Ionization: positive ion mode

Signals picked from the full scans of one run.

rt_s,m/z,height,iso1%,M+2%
1086,346.3,1.8e3,-,-
1086,304.2,3.0e2,-,-
1088,83.1,2.3e2,-,-
1089,482.4,3.0e2,-,-
1090,394.4,2.6e2,-,-
1091,482.4,2.8e2,-,-
1091,549.5,2.6e2,-,-
1091,575.5,2.9e2,-,-
1092,162.1,2.5e2,-,-
1093,124.1,2.4e2,-,-
1093,549.5,2.4e2,-,-
1093,438.4,2.6e2,-,-
1097,538.5,7.7e2,-,-
1098,575.5,3.0e2,-,-
1098,560.5,9.3e2,-,-
1098,438.4,2.5e2,-,-
1099,83.1,2.4e2,-,-
1099,162.1,2.3e2,-,-
1101,162.1,2.3e2,-,-
1101,367.3,7.0e2,34,-
1102,482.4,2.3e2,-,-
1102,438.4,2.3e2,-,-
1103,83.1,2.5e2,-,-
1103,575.5,3.0e2,-,-
1103,582.6,2.6e2,-,-
1105,575.5,3.6e2,-,-
1105,64.0,2.5e2,-,-
1106,438.4,2.4e2,-,-
1107,575.5,4.1e2,-,-
1108,162.1,2.4e2,-,-
1108,628.5,2.9e2,-,-
1108,142.0,2.3e2,-,-
1109,559.5,2.1e3,-,-
1109,537.5,1.7e3,-,-
1110,162.1,2.3e2,-,-
1110,124.1,2.3e2,-,-
1112,123.1,3.2e2,-,-
1112,64.0,2.4e2,-,-
1112,582.6,2.3e2,-,-
1114,124.1,2.8e2,-,-
1115,541.4,2.7e2,-,-
1116,64.0,2.8e2,-,-
1117,162.1,2.4e2,-,-
1118,497.4,4.7e2,-,-
1118,496.4,1.2e3,-,-
1118,584.5,5.3e2,-,-
1118,501.4,2.8e2,-,-
1120,452.4,1.7e3,-,-
1121,64.0,2.3e2,-,-
1122,540.4,7.7e2,38,-
1122,409.4,3.3e2,-,-
1124,541.4,2.9e2,-,-
1124,364.3,2.8e2,-,-
1125,497.4,3.8e2,-,-
1125,162.1,2.4e2,-,-
1125,501.4,2.8e2,-,-
1126,469.3,3.5e2,-,-
1127,453.4,5.2e2,-,-
1127,464.4,4.7e2,-,-
1128,457.3,8.5e2,-,-
1128,575.5,4.6e2,-,-
1129,391.3,6.0e2,-,-
1129,413.3,7.1e2,-,-
1129,409.4,3.9e2,-,-
1130,364.3,3.8e2,-,-
1130,369.3,5.4e2,-,-
1130,408.4,1.3e3,-,-
1130,552.2,2.4e2,-,-
1131,575.5,3.5e2,-,-
1134,552.2,3.1e2,-,-
1134,656.5,2.7e2,-,-
1134,162.1,2.3e2,-,-
1135,369.3,2.3e2,-,-
1136,540.4,3.0e2,-,-
1136,162.1,2.4e2,-,-
1136,575.5,3.5e2,-,-
1137,647.5,2.3e2,-,-
1139,575.5,3.6e2,-,-
1139,496.4,5.1e2,-,-
1139,162.1,2.3e2,-,-
1141,551.2,9.4e2,-,-
1142,123.1,2.6e2,-,-
1144,552.2,3.6e2,-,-
1144,369.3,3.3e2,-,-
1144,575.5,4.4e2,-,-
1144,408.4,3.7e2,-,-
1144,413.3,2.5e2,-,-
1144,647.5,2.4e2,-,-
1146,123.1,2.9e2,-,-
1146,603.5,2.5e2,-,-
1147,647.5,2.3e2,-,-
1147,361.2,3.0e2,-,-
1148,575.5,4.0e2,-,-
1149,452.4,2.6e2,-,-
1149,552.2,3.4e2,-,-
1152,431.4,2.3e2,-,-
1152,552.2,3.2e2,-,-
1153,337.3,2.4e2,-,-
1154,361.2,2.4e2,-,-
1155,381.2,2.9e2,-,-
1156,577.5,3.0e2,-,-
1157,361.2,2.7e2,-,-
1158,647.5,2.7e2,-,-
1159,487.3,2.6e2,-,-
1160,145.0,2.3e2,-,-
1162,576.5,4.6e2,-,-
1162,487.3,3.0e2,-,-
1164,577.5,3.5e2,-,-
1164,313.3,6.2e2,-,-
1164,647.5,2.7e2,-,-
1165,575.5,1.1e3,-,-
1165,337.3,5.7e2,-,-
1166,183.0,3.2e2,-,-
1167,487.3,3.2e2,-,-
1167,395.2,3.0e2,-,-
1168,647.5,2.7e2,-,-
1169,123.1,3.3e2,-,-
1170,538.5,2.8e2,-,-
1170,339.3,3.2e2,-,-
1170,577.5,2.8e2,-,-
1170,142.0,2.4e2,-,-
1170,145.0,2.3e2,-,-
1171,647.5,2.7e2,-,-
1171,577.5,2.6e2,-,-
1172,339.3,2.6e2,-,-
1172,538.5,2.5e2,-,-
1173,538.5,2.5e2,-,-
1173,560.5,2.6e2,-,-
1174,647.5,3.2e2,-,-
1174,145.0,2.5e2,-,-
1174,110.0,2.8e2,-,-
1174,145.0,2.5e2,-,-
1174,183.0,3.4e2,-,-
1174,647.5,2.5e2,-,-
1175,142.0,2.3e2,-,-
1176,123.1,2.8e2,-,-
1177,140.0,5.6e2,-,-
1178,187.0,4.6e2,-,-
1179,647.5,3.3e2,-,-
1179,111.0,1.2e3,-,-
1179,123.1,3.4e2,-,-
1180,162.1,2.3e2,-,-
1180,185.0,9.3e2,-,-
1180,112.0,5.2e2,-,-
1181,384.3,3.8e2,-,-
1181,406.3,8.4e2,-,-
1181,142.0,2.6e2,-,-
1182,338.3,6.4e2,-,-
1182,439.3,2.6e2,-,-
1183,284.3,3.9e2,-,-
1183,419.4,2.9e2,-,-
1184,404.4,3.4e2,-,-
1185,430.4,4.0e3,-,-
1185,145.0,2.6e2,-,-
1185,431.4,9.0e2,-,-
1185,183.0,3.8e2,-,-
1186,402.3,1.3e3,-,-
1186,429.4,1.1e4,-,-
1186,537.2,2.8e2,-,-
1186,123.1,2.4e2,-,-
1186,439.3,2.6e2,-,-
1186,403.4,9.8e2,-,-
1186,538.5,2.8e2,-,-
1186,448.4,4.2e2,-,-
1186,647.5,2.5e2,-,-
1187,145.0,2.3e2,-,-
1187,123.1,3.1e2,-,-
1188,447.4,1.1e3,-,-
1188,536.2,5.3e2,-,-
1188,647.5,2.3e2,-,-
1189,419.4,3.6e2,-,-
1189,575.5,2.9e2,-,-
1193,162.1,2.7e2,-,-
1194,123.1,3.3e2,-,-
1195,162.1,2.7e2,-,-
1195,142.0,2.6e2,-,-
1196,110.0,2.3e2,-,-
1197,123.1,3.3e2,-,-
1197,537.2,3.2e2,-,-
1198,142.0,2.3e2,-,-
1198,110.0,2.3e2,-,-
1199,123.1,2.9e2,-,-
1202,537.2,3.1e2,-,-
1203,548.5,2.6e2,-,-
1204,162.1,2.5e2,-,-
1205,142.0,2.4e2,-,-
1206,648.5,3.0e2,-,-
1206,547.5,9.6e2,-,-
1207,123.1,2.8e2,-,-
1207,548.5,3.8e2,-,-
1207,537.2,3.1e2,-,-
1208,615.5,4.5e2,-,-
1208,313.3,3.7e2,-,-
1208,145.0,2.3e2,-,-
1209,162.1,2.3e2,-,-
1209,337.3,7.5e2,-,-
1209,284.3,7.0e2,-,-
1209,285.2,4.7e2,-,-
1210,537.2,2.9e2,-,-
1211,162.1,2.4e2,-,-
